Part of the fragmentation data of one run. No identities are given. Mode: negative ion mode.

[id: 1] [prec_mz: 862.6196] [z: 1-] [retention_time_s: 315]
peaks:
106.102,483
213.014,999
270.163,447
374.943,538
720.240,469

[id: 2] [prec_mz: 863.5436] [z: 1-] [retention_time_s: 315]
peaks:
60.982,498
61.033,244
213.013,999
302.885,227
342.398,244
423.520,231
435.027,331

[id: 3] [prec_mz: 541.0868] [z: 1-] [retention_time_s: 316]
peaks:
72.085,76
101.851,68
195.024,92
213.013,697
218.845,230
310.079,91
497.095,999

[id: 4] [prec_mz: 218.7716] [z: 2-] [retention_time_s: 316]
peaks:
60.632,296
63.688,290
64.606,261
73.205,295
82.713,260
99.755,263
109.256,231
111.729,228
130.860,281
132.989,419
146.143,263
154.991,446
170.987,486
178.993,542
190.990,313
198.982,999
198.999,959
237.550,291

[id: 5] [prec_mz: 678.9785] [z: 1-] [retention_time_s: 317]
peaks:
56.970,185
60.986,386
60.989,239
166.992,999
469.698,212

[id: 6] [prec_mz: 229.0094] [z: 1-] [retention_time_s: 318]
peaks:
229.009,999

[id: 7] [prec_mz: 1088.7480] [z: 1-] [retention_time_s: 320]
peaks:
143.118,358
155.082,385
186.124,531
197.129,999
256.204,406
553.408,325
658.099,331
817.245,336
842.926,338
893.619,570
1088.740,396

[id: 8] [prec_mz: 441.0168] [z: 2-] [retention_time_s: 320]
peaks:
60.940,88
60.943,41
84.244,43
88.564,37
96.959,62
135.283,39
171.224,37
187.362,40
214.929,156
214.955,185
231.300,40
400.994,47
441.017,999

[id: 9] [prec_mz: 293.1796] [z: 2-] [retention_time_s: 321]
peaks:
54.933,7
60.611,6
60.819,10
60.822,8
72.963,7
84.704,8
92.995,9
96.959,408
156.720,7
193.159,24
215.601,46
228.025,11
229.029,24
242.987,12
244.984,9
252.988,16
272.995,13
293.179,999

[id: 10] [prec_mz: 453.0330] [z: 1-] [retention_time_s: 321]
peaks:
76.032,75
143.010,337
213.014,495
239.013,79
453.035,999

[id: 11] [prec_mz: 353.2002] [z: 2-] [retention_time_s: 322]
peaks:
59.207,40
60.736,83
73.858,42
96.959,350
102.948,49
109.383,36
112.974,42
150.611,42
216.503,205
292.984,44
302.195,57
312.990,65
332.986,56
348.593,43
353.201,999
356.792,46

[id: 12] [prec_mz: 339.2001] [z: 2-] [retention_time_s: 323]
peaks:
60.859,34
79.100,22
80.526,22
80.628,19
114.918,21
183.011,93
211.323,21
215.303,141
278.985,33
290.987,32
298.992,21
300.115,23
318.981,42
339.200,999

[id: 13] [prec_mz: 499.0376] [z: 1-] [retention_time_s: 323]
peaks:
60.992,167
209.787,115
213.015,199
302.241,235
309.212,145
355.858,131
382.748,125
444.496,111
453.035,999

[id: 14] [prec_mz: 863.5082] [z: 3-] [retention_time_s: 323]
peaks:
302.241,786
435.022,999

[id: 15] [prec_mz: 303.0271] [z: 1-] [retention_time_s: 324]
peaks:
216.988,274
217.154,454
254.985,242
257.021,999
282.980,365

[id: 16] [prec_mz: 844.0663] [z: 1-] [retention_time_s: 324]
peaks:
60.983,775
60.986,999
81.031,601
214.205,507
270.768,534
540.724,559
632.186,614
642.709,664
714.342,663

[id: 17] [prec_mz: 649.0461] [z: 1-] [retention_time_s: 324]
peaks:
60.981,506
62.994,211
114.054,209
222.177,232
302.239,459
616.377,212
649.045,999

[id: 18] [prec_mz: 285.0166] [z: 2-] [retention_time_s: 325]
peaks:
53.738,58
60.683,98
62.539,58
68.843,57
76.668,64
83.643,60
104.820,57
105.331,57
153.692,63
178.992,88
216.594,70
216.990,147
217.429,133
217.453,112
220.829,73
244.984,221
257.022,999
264.990,210

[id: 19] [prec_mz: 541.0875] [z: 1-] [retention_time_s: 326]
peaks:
60.985,109
61.064,70
69.955,64
102.948,76
118.898,61
122.074,76
131.998,76
195.025,102
213.014,716
215.071,151
215.108,153
497.097,999

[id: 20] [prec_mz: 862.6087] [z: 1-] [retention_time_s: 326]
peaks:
173.862,569
193.134,517
213.013,999
368.830,704
722.135,638
820.993,644

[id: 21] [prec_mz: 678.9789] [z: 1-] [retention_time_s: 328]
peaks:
132.897,173
166.992,999
185.917,153
217.047,838
302.197,222
314.984,246
431.092,186

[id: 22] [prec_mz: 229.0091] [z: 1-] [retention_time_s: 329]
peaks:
229.009,999

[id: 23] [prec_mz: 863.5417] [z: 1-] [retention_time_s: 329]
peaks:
60.981,745
213.014,999
247.823,377
265.726,483
302.189,730
347.011,419

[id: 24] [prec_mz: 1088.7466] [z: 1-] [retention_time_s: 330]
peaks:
143.118,688
155.082,555
186.124,433
197.129,999
225.161,515
369.388,299
372.206,348
399.157,318
640.036,330
713.972,321
819.528,325
893.628,433
1088.740,500

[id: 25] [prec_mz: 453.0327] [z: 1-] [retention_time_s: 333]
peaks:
143.011,235
213.014,455
239.010,99
302.191,113
374.434,61
453.035,999

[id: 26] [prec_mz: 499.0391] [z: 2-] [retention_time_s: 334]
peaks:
59.587,78
60.374,79
60.728,101
65.966,74
77.342,74
78.962,77
83.918,90
120.670,84
130.503,76
213.015,145
216.676,423
249.818,92
453.033,999
468.902,114
493.580,92

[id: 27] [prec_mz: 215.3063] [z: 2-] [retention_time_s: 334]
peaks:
60.981,191
60.985,221
74.962,138
85.943,156
108.724,138
117.916,150
122.893,677
125.872,999
128.995,229
157.862,202
166.992,503
167.470,161
186.897,457
194.988,866
195.006,269
197.117,186
206.380,164

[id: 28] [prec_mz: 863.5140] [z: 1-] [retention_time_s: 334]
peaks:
60.982,821
213.014,999
604.267,351
661.910,401

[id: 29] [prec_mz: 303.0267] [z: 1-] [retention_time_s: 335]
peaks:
107.120,97
112.988,94
216.989,204
217.140,215
257.022,999
282.981,312

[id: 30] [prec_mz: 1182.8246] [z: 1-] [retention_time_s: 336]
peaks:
85.941,372
123.885,414
140.183,418
172.948,474
226.115,447
494.164,465
1182.815,999

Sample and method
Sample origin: Mus musculus
Mass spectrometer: Thermo Q Exactive HF-X Orbitrap
Run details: strain: C57BL/6J; genotype: p53 K316P mutant; method: reversed phase C18 lipidomics, positive/negative switching; material: liver; extract: water/methanol/MTBE liquid-liquid partition; experimental factor(s): p53 K316P m/m
Project: p53 K316P mutation results in increased liver triglyceride levels and increased rates of de novo lipogenesis.
